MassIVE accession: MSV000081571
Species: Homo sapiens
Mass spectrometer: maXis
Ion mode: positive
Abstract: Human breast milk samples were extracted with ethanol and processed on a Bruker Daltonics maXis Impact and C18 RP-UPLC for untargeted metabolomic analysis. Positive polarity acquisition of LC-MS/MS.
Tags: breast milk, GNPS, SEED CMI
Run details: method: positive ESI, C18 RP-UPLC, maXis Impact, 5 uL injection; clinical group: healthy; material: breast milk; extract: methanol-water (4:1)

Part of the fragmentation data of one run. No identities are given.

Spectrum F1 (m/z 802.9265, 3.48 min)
183.1493  114
208.1071  79
226.1188  541
227.1236  102
230.1151  240
327.1681  158
345.1756  1000
346.1756  214
436.2569  147
555.3076  69

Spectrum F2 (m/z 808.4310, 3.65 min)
136.0752  392
205.1163  867
252.1093  351
280.1636  335
282.1826  316
476.2396  1000
525.7707  415
572.8311  435
578.2760  352
691.3499  861

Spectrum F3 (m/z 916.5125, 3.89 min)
198.1270  128
226.1169  679
328.1517  135
345.1749  1000
346.1748  217
355.0350  109
356.1888  151
436.2527  131
452.2903  128
555.3186  140

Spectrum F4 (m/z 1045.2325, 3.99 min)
243.1096  1000
298.1750  475
372.1530  923
426.2348  622
485.2354  846
572.3269  452
598.3151  527
729.4009  485
785.4401  565
862.4791  528

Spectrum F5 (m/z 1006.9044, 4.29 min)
147.0779  225
226.1191  158
244.1279  1000
323.1730  118
407.1917  99
504.2393  358
505.2498  128
889.5238  128
890.0262  120
945.7885  100

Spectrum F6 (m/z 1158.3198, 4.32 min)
199.1798  653
227.1753  1000
426.2324  388
785.4458  372
862.4886  332
937.5618  339
953.0325  331
1143.6577  532
1144.6559  464
1158.3245  311

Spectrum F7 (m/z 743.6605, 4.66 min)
110.0724  448
116.0704  1000
181.0981  375
217.1331  543
226.1198  912
245.1308  512
444.2409  402
507.2210  923
612.3592  357
640.3727  789

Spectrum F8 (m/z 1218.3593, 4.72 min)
185.1278  593
211.1439  500
226.1185  508
280.1659  424
298.2113  495
323.1701  580
354.1771  681
426.2364  511
1143.6505  1000
1144.6544  725

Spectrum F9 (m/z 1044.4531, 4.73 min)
169.1334  318
183.1488  383
185.1304  365
226.1178  671
298.1782  300
323.1694  443
354.1754  1000
453.2468  316
862.4764  353
890.0235  285

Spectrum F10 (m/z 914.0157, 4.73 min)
157.1337  398
183.1474  551
185.1286  922
226.1182  1000
323.1710  708
354.1763  756
355.1825  424
453.2476  562
604.3258  387
620.3738  473

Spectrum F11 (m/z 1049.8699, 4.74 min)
110.0724  440
157.1333  347
185.1282  548
211.1423  356
226.1191  1000
323.1714  546
354.1761  816
862.4812  383
890.0196  453
905.4863  351

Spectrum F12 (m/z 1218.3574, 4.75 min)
185.1281  654
226.1201  432
323.1729  486
354.1778  532
426.2369  666
572.3305  421
729.4066  436
862.4706  557
1143.6492  1000
1144.6539  543

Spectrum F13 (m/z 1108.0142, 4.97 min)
183.1484  174
198.1263  174
211.1432  196
226.1182  766
227.1228  129
323.1724  205
345.1771  1000
346.1815  133
436.2560  399
555.3163  129

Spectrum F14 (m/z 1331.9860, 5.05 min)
226.1181  354
328.1606  71
344.1985  65
345.1778  1000
346.1782  206
436.2526  191
555.3168  123
755.4562  80
780.4233  345
1132.6558  69

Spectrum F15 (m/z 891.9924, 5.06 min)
115.0874  189
155.1176  251
183.1470  208
198.1278  222
203.1195  235
211.1436  168
217.1363  208
226.1173  1000
310.2114  192
345.1737  537

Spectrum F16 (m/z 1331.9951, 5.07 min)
226.1177  452
227.1203  81
323.1691  90
327.1662  72
345.1766  1000
346.1801  117
436.2559  182
555.3181  221
780.4257  205
781.4528  74

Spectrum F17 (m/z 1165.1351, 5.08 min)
211.1460  253
226.1181  591
227.1212  179
327.1687  227
345.1755  1000
346.1836  203
436.2571  409
555.3097  192
598.3033  209
780.4183  444

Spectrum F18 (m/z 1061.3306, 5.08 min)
183.1504  138
198.1240  128
211.1443  139
226.1190  1000
227.1186  169
323.1740  148
327.1643  108
345.1730  464
354.1816  104
436.2529  151

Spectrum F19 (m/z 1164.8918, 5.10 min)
169.1328  180
183.1481  196
211.1445  295
226.1194  688
230.1161  199
339.2007  203
345.1761  1000
399.2237  203
436.2581  279
437.2539  172

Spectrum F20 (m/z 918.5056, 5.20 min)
110.0755  183
183.1510  285
198.1262  253
226.1189  1000
227.1192  189
261.1263  196
323.1714  204
436.2534  237
697.3646  234
905.4769  183

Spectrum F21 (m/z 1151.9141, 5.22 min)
155.1169  396
183.1504  458
198.1231  252
203.1235  544
211.1440  594
226.1189  1000
226.1564  287
323.1705  424
436.2527  385
598.3065  435

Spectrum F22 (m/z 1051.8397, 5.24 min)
155.1177  239
169.1342  233
183.1494  557
203.1214  477
211.1453  642
226.1193  1000
323.1713  323
354.1776  274
436.2564  326
624.3723  356

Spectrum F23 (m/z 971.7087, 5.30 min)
155.1177  334
183.1492  825
203.1215  776
211.1438  644
226.1189  1000
231.1141  385
354.1748  442
507.2258  307
511.2904  325
598.2966  325

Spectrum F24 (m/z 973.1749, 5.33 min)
169.1344  230
183.1473  237
197.1283  289
203.1217  484
211.1414  286
226.1183  1000
323.1729  331
327.1650  221
354.1735  299
624.3726  259

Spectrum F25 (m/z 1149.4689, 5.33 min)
129.1018  212
197.1295  200
203.1252  303
211.1453  369
226.1174  1000
233.1270  188
323.1707  297
327.1675  226
436.2549  316
662.4183  205

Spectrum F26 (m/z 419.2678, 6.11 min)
211.1016  138
229.1115  162
247.1217  692
248.1251  45
265.1313  1000
265.1805  21
266.1368  109
283.1421  120
401.2572  30
419.2693  48

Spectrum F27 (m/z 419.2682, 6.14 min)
211.0996  147
229.1110  166
247.1218  537
248.1237  85
265.1307  1000
266.1358  123
283.1402  103
401.2604  51
419.2657  56

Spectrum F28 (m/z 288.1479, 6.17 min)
84.9630  68
157.9732  64
168.9243  66
180.0620  78
211.0981  123
229.1179  116
247.1205  705
249.0641  71
249.1521  90
265.1325  1000

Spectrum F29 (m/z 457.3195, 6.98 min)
239.1303  143
257.1424  198
258.1451  27
275.1534  1000
276.1559  175
277.1847  78
293.1645  483
294.1639  49
295.1620  21
311.1756  40

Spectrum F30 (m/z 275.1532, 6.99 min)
84.0464  19
157.0586  22
192.0641  20
239.1334  206
240.1355  42
251.1203  18
256.2693  25
257.1434  165
258.1490  29
275.1523  1000

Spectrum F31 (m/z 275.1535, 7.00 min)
147.0311  34
176.0723  30
215.0783  32
217.0752  27
239.1367  206
240.1374  95
252.1236  27
257.1423  453
258.1393  29
275.1537  1000

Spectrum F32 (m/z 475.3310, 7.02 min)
156.1246  32
239.1324  70
257.1422  224
258.1574  34
275.1534  1000
276.1572  53
277.1595  38
293.1630  352
457.3041  43
473.3464  29

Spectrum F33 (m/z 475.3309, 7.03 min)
239.1339  187
257.1452  134
258.1386  37
275.1525  1000
276.1557  95
293.1299  37
293.1657  356
294.1637  106
311.1738  55
457.3192  57

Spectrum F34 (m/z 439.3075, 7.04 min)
239.1322  142
240.1361  61
257.1411  391
275.1541  1000
276.1551  214
277.1587  118
293.1615  522
293.2037  80
311.1742  122
355.3814  59

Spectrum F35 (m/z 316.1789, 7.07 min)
165.0432  52
177.9955  39
239.1312  196
257.1416  154
269.0885  46
275.1543  1000
276.1579  153
277.1590  52
293.1642  425
311.1824  40

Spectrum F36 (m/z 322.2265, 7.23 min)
111.1229  93
131.0019  394
167.0237  432
223.0503  281
267.1647  198
285.1758  518
285.2495  89
303.1848  1000
304.1880  232
305.1960  104

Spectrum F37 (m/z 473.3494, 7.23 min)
131.0016  252
149.0121  246
167.0217  352
217.1270  495
223.0492  1000
303.1839  966
321.1945  286
322.2242  570
359.2084  591
377.2192  626

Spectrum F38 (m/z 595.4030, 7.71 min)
301.1976  33
317.1784  700
318.1805  124
335.1891  1000
336.1927  241
337.1953  43
353.1981  27

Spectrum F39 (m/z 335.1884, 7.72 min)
169.0146  145
174.9887  135
177.0204  199
187.0033  118
189.0056  188
198.9979  127
200.0314  126
317.1798  813
318.1829  371
335.1888  1000

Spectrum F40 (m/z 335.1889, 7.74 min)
131.0002  160
140.9845  142
165.0089  110
167.0227  99
185.0087  190
213.0230  96
317.1803  750
318.1783  229
333.1576  113
335.1916  1000

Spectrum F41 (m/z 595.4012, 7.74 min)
301.1994  51
317.1809  777
317.3495  38
318.1948  86
319.1884  32
323.2026  48
335.1879  1000
336.1939  234
337.1991  109
354.1973  42

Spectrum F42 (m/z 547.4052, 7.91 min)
179.0912  35
293.1780  289
294.1784  59
311.1896  780
312.1935  129
329.2005  1000
330.2022  117
331.1991  42
333.2195  56
365.1658  45

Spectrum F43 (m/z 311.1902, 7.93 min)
129.8905  72
130.9997  136
165.0094  138
166.9870  88
179.0479  72
185.0085  90
199.0335  80
268.3055  88
293.1776  242
311.1891  1000

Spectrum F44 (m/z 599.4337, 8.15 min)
303.2155  20
319.1929  182
320.2001  47
321.2245  45
337.2043  1000
338.2063  216
339.2110  32
355.2136  261
356.2176  47

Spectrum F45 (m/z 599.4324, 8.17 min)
319.1955  178
337.2055  1000
338.2106  217
339.2064  29
355.2170  208
356.2266  42

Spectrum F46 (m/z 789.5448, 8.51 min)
184.0725  1000
186.0742  33
203.1278  38
267.2680  24
350.2703  36
603.5333  222
604.5406  106
605.5411  126
606.5349  29
786.6104  43

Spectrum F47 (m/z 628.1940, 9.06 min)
223.0639  304
225.0454  457
281.0497  205
285.0107  308
299.0631  599
355.0717  1000
356.0714  303
357.0681  187
359.0261  292
371.1015  184

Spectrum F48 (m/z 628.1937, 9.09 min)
223.0651  516
224.0656  203
225.0415  300
267.0026  215
281.0534  189
285.0070  286
299.0616  686
355.0711  1000
356.0739  452
357.0649  260

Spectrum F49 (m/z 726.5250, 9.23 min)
117.0883  646
184.0727  434
255.1632  267
337.2699  1000
339.2904  381
364.2527  312
389.2491  438
447.2943  841
505.3226  297
679.4650  548

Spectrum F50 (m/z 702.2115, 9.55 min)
184.0713  317
223.0646  683
225.0435  583
285.0092  427
299.0617  602
300.0617  333
355.0698  1000
356.0657  621
359.0291  702
371.0991  311

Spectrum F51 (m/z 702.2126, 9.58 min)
184.0761  326
223.0632  470
225.0434  249
285.0068  245
299.0624  583
355.0698  1000
356.0692  300
359.0276  766
360.0289  319
371.1012  417

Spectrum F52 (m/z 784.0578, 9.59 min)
117.0944  121
184.0730  1000
367.2635  88
371.2462  109
389.2526  147
390.2582  97
505.3280  143
506.3366  81
563.3793  172
621.4083  104

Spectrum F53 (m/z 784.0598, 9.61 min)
175.1314  201
184.0732  1000
185.0797  341
233.1758  339
390.2535  169
505.3441  410
563.3746  292
621.4193  199
679.4709  212
737.4948  309

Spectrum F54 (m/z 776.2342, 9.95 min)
223.0628  296
225.0416  216
285.0054  205
299.0606  596
355.0707  1000
356.0707  244
357.0734  177
359.0305  442
371.0963  329
429.0928  222

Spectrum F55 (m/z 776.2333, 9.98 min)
223.0632  360
285.0082  282
299.0601  497
355.0705  1000
356.0700  366
359.0318  401
360.0291  182
371.1029  266
373.0820  190
429.0865  238

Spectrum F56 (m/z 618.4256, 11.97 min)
166.0971  302
205.1092  281
227.9244  281
243.9386  261
291.2274  276
353.9618  328
393.9649  496
455.9915  331
477.9877  352
540.0085  1000
